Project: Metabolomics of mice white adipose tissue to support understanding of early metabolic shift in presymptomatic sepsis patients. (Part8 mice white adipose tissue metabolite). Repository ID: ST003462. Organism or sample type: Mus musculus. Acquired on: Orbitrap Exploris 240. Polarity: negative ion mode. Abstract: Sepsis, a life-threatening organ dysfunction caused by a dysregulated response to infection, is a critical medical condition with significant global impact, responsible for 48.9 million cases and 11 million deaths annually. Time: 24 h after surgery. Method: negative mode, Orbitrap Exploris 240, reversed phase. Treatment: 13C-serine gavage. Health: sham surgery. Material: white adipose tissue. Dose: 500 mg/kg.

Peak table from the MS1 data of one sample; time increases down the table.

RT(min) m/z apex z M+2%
5.45 438.984 1.3e5 - -
5.45 440.981 8.5e4 - -
5.45 286.071 7.4e4 - -
5.45 364.087 6.0e4 - -
5.45 414.247 4.9e4 - -
5.45 316.188 4.7e4 - -
5.46 374.959 2.4e5 1 65
5.46 279.099 2.3e5 - -
5.46 92.920 7.4e4 - -
5.46 207.919 6.3e4 - -
5.46 404.846 4.7e4 - -
5.46 554.720 4.7e4 - -
5.46 335.862 4.6e4 - -
5.46 416.847 4.5e4 - -
5.46 412.933 4.5e4 - -
5.46 484.790 4.2e4 - -
5.46 334.864 4.2e4 - -
5.46 336.157 4.1e4 - -
5.46 159.916 4.0e4 - -
5.48 136.910 3.0e5 - -
5.48 227.894 2.7e5 - -
5.48 229.874 2.6e5 - -
5.48 155.874 2.3e5 - -
5.48 219.845 2.0e5 - -
5.48 172.868 1.9e5 - -
5.48 128.878 1.9e5 - -
5.48 164.836 1.8e5 - -
5.48 207.837 1.8e5 - -
5.48 205.840 1.8e5 - -
5.48 183.848 1.8e5 - -
5.48 157.872 1.8e5 - -
5.48 187.861 1.7e5 - -
5.48 326.830 1.7e5 - -
5.48 197.902 1.6e5 - -
5.48 221.842 1.5e5 - -
5.48 256.955 1.5e5 - -
5.48 248.887 1.3e5 - -
5.48 189.858 1.2e5 - -
5.48 185.845 1.1e5 - -
5.48 238.858 1.1e5 - -
5.48 182.897 1.0e5 - -
5.48 153.900 1.0e5 - -
5.48 231.871 1.0e5 - -
5.48 149.887 9.4e4 - -
5.48 193.877 9.3e4 - -
5.48 163.847 8.4e4 - -
5.48 338.859 8.0e4 - -
5.48 134.988 7.8e4 - -
5.48 219.863 7.0e4 - -
5.48 240.855 6.5e4 - -
5.48 163.929 6.5e4 - -
5.48 328.827 6.2e4 - -
5.48 209.834 6.0e4 - -
5.48 210.884 5.8e4 - -
5.48 203.906 5.8e4 - -
5.48 482.790 5.7e4 - -
5.48 243.890 5.6e4 - -
5.48 248.903 4.9e4 - -
5.48 275.880 4.8e4 - -
5.48 141.868 4.8e4 - -
5.48 204.897 4.6e4 - -
5.48 476.776 4.5e4 - -
5.48 521.774 4.1e4 - -
5.48 250.884 4.1e4 - -
5.48 242.852 3.9e4 - -
5.49 137.899 2.6e5 - -
5.49 211.918 1.8e5 - -
5.49 180.973 1.7e5 - -
5.49 168.836 8.3e4 - -
5.49 161.850 8.0e4 - -
5.49 320.886 6.6e4 - -
5.49 197.808 5.4e4 - -
5.49 338.183 5.3e4 - -
5.49 210.950 5.2e4 - -
5.49 316.801 5.1e4 - -
5.49 195.811 4.8e4 - -
5.49 253.919 4.5e4 - -
5.49 213.873 4.5e4 - -
5.50 112.040 2.0e5 - -
5.50 385.032 1.2e5 - -
5.50 296.987 1.0e5 - -
5.50 158.908 4.3e4 - -
5.51 297.995 2.9e5 - -
5.51 400.178 2.5e5 - -
5.51 475.983 2.4e5 - -
5.51 273.055 2.3e5 - -
5.51 299.991 1.8e5 - -
5.51 434.140 1.7e5 - -
5.51 742.424 1.7e5 1 -
5.51 272.125 1.7e5 - -
5.51 442.173 1.5e5 - -
5.51 363.050 1.4e5 - -
5.51 386.039 8.9e4 - -
5.51 505.098 7.2e4 - -
5.51 255.044 5.9e4 - -
5.51 262.018 5.0e4 - -
5.52 662.158 2.7e5 - -
5.52 217.119 2.6e5 - -
5.52 503.101 2.4e5 - -
5.52 513.163 2.4e5 - -
5.52 154.089 2.2e5 - -
5.52 571.292 2.0e5 - -
5.52 359.055 1.9e5 - -
5.52 188.941 1.5e5 - -
5.52 180.034 1.4e5 - -
5.52 443.180 1.2e5 - -
5.52 302.080 1.1e5 - -
5.52 157.931 9.1e4 - -
5.52 316.057 8.8e4 - -
5.52 185.947 8.8e4 - -
5.52 143.952 7.1e4 - -
5.52 449.172 6.6e4 - -
5.52 205.035 5.2e4 - -
5.52 272.047 4.5e4 - -
5.52 189.940 4.3e4 - -
5.52 191.020 4.0e4 - -
5.53 125.036 3.0e5 - -
5.53 382.011 2.4e5 - -
5.53 443.162 1.9e5 - -
5.53 171.116 1.7e5 - -
5.53 116.929 1.4e5 - -
5.53 371.109 1.4e5 - -
5.53 162.982 1.3e5 - -
5.53 229.937 1.2e5 - -
5.53 591.106 1.1e5 - -
5.53 300.066 1.1e5 - -
5.53 639.247 1.1e5 - -
5.53 331.115 9.7e4 - -
5.53 489.167 9.4e4 - -
5.53 240.109 9.2e4 - -
5.53 357.225 9.0e4 - -
5.53 110.976 8.7e4 - -
5.53 199.007 8.3e4 - -
5.53 151.051 7.2e4 - -
5.53 460.213 7.1e4 - -
5.53 321.067 6.6e4 - -
5.53 486.938 6.5e4 - -
5.53 341.008 5.9e4 - -
5.53 664.160 5.6e4 - -
5.53 186.934 4.6e4 - -
5.53 203.074 4.6e4 - -
5.53 126.905 4.3e4 - -
5.53 141.936 4.1e4 - -
5.54 267.080 2.4e5 - -
5.54 536.085 1.8e5 - -
5.54 329.057 1.6e5 - -
5.54 399.083 1.5e5 - -
5.54 463.982 1.1e5 - -
5.54 512.123 9.8e4 - -
5.54 511.134 8.7e4 - -
5.54 467.123 8.3e4 - -
5.54 266.083 8.2e4 - -
5.54 405.073 5.8e4 - -
5.55 377.974 2.7e5 - -
5.55 367.945 2.4e5 - -
5.55 320.173 1.6e5 - -
5.55 384.010 8.2e4 - -
5.55 316.152 6.0e4 - -
5.55 373.981 5.9e4 - -
5.55 504.105 5.6e4 - -
5.55 313.085 4.7e4 - -
5.55 401.925 4.3e4 - -
5.56 632.204 2.4e5 - -
5.56 495.050 1.7e5 - -
5.56 406.162 1.5e5 - -
5.56 371.266 1.1e5 - -
5.56 435.111 9.8e4 - -
5.56 392.128 9.6e4 - -
5.56 274.141 9.3e4 - -
5.56 434.123 7.8e4 - -
5.57 291.942 2.8e5 1 -
5.57 419.046 2.4e5 - -
5.57 496.055 2.2e5 - -
5.57 147.045 1.8e5 - -
5.57 254.976 1.5e5 - -
5.57 455.932 1.4e5 - -
5.57 351.005 1.1e5 - -
5.57 312.951 1.1e5 - -
5.57 426.089 1.0e5 - -
5.57 377.989 1.0e5 - -
5.57 302.172 9.7e4 - -
5.57 550.111 9.5e4 - -
5.57 253.968 8.5e4 - -
5.57 326.992 8.5e4 - -
5.57 280.041 8.0e4 - -
5.57 232.059 7.6e4 - -
5.57 297.939 6.9e4 - -
5.57 421.927 6.5e4 - -
5.57 308.007 6.3e4 - -
5.57 297.978 5.6e4 - -
5.57 294.030 5.0e4 - -
5.57 117.056 4.6e4 - -
5.57 256.973 4.5e4 - -
5.57 263.996 4.3e4 - -
5.57 307.967 4.2e4 - -
5.57 749.939 4.2e4 - -
5.59 542.061 2.8e5 - -
5.59 298.966 2.2e5 - -
5.59 354.999 1.3e5 - -
5.59 322.980 1.2e5 - -
